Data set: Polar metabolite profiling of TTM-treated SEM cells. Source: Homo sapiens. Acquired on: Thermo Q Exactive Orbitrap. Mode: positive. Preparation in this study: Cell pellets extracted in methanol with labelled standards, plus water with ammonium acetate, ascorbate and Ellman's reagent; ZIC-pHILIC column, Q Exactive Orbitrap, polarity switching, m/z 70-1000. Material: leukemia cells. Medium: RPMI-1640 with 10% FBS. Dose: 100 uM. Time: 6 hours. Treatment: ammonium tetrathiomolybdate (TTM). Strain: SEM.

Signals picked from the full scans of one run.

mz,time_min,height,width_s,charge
157.036,2.82,1.4e5,5,-
259.045,2.82,1.3e5,16,-
168.077,2.82,1.3e5,8,-
212.238,2.82,1.1e5,23,-
209.093,2.84,7.6e5,54,-
270.149,2.84,6.4e5,50,-
226.119,2.84,3.5e5,15,-
237.087,2.84,3.1e5,61,-
355.064,2.84,2.6e5,13,-
80.021,2.84,1.8e5,13,-
190.050,2.84,1.7e5,74,-
222.077,2.84,1.7e5,56,-
163.068,2.84,1.6e5,13,-
144.139,2.84,1.3e5,17,-
136.062,2.84,1.2e5,39,-
361.017,2.84,1.1e5,10,-
202.181,2.86,9.6e5,54,1
159.077,2.86,6.4e5,15,-
194.081,2.86,2.3e5,66,-
250.052,2.86,1.6e5,46,-
408.369,2.86,1.4e5,72,-
128.144,2.86,1.4e5,21,-
142.087,2.86,1.3e5,19,-
358.114,2.86,1.3e5,10,-
196.097,2.86,1.3e5,46,-
240.143,2.86,1.0e5,9,-
155.087,2.88,2.8e5,21,-
161.071,2.88,1.4e5,9,-
419.018,2.88,1.2e5,10,-
187.108,2.90,9.4e5,20,-
180.066,2.90,5.2e5,20,-
170.118,2.90,3.0e5,28,-
255.171,2.90,2.8e5,14,-
116.144,2.90,2.2e5,106,-
253.129,2.90,2.2e5,13,-
208.061,2.90,2.1e5,21,-
188.129,2.90,1.1e5,15,-
189.066,2.90,1.1e5,7,-
87.624,2.90,9.4e4,8,-
242.285,2.92,3.0e5,67,-
181.098,2.92,2.7e5,43,-
112.040,2.92,1.5e5,10,-
142.123,2.92,1.3e5,24,-
297.193,2.92,1.0e5,7,-
141.103,2.94,4.1e5,18,-
140.082,2.94,2.4e5,14,-
124.059,2.94,2.3e5,18,-
299.124,2.94,2.2e5,29,-
200.056,2.94,1.9e5,13,-
97.040,2.94,1.9e5,7,-
188.092,2.96,4.6e5,18,-
498.881,2.96,3.5e5,30,-
120.066,2.96,3.4e5,24,-
281.114,2.96,2.8e5,51,-
224.056,2.96,2.3e5,17,-
164.071,2.96,2.3e5,24,-
196.109,2.96,2.0e5,32,-
241.155,2.96,1.9e5,77,-
313.176,2.96,1.6e5,14,-
504.889,2.96,1.5e5,10,-
570.459,2.96,1.3e5,25,-
199.108,2.98,9.6e5,31,-
461.360,2.98,9.2e5,135,-
182.166,2.98,3.9e5,122,-
441.272,2.98,3.1e5,106,-
210.197,2.98,2.7e5,83,-
154.045,2.98,2.1e5,109,-
157.134,2.98,2.0e5,30,-
100.112,2.98,2.0e5,103,-
167.093,2.98,1.8e5,10,-
145.043,2.98,1.7e5,9,-
137.060,2.98,1.6e5,43,-
118.123,2.98,1.5e5,66,-
181.086,2.98,1.4e5,10,-
136.076,2.98,1.0e5,12,-
344.098,3.00,2.4e5,16,-
194.093,3.00,2.2e5,31,-
156.150,3.00,2.1e5,107,-
114.111,3.00,1.6e5,51,-
213.124,3.00,1.5e5,35,-
247.167,3.00,1.4e5,16,-
238.119,3.00,1.2e5,8,-
205.098,3.00,1.2e5,16,-
512.417,3.00,1.1e5,15,-
283.093,3.00,9.7e4,12,-
233.093,3.02,1.6e5,17,-
97.076,3.04,5.8e5,14,-
212.104,3.04,2.6e5,59,-
819.643,3.04,1.9e5,12,-
906.606,3.04,1.8e5,21,-
127.051,3.04,1.7e5,16,-
706.683,3.04,1.7e5,10,-
663.455,3.04,1.6e5,31,-
836.545,3.04,1.5e5,12,-
798.638,3.04,1.5e5,9,-
190.098,3.06,3.7e5,21,-
143.082,3.06,1.9e5,20,-
806.571,3.08,3.5e5,26,-
113.075,3.08,1.8e5,7,-
767.541,3.08,1.5e5,16,-
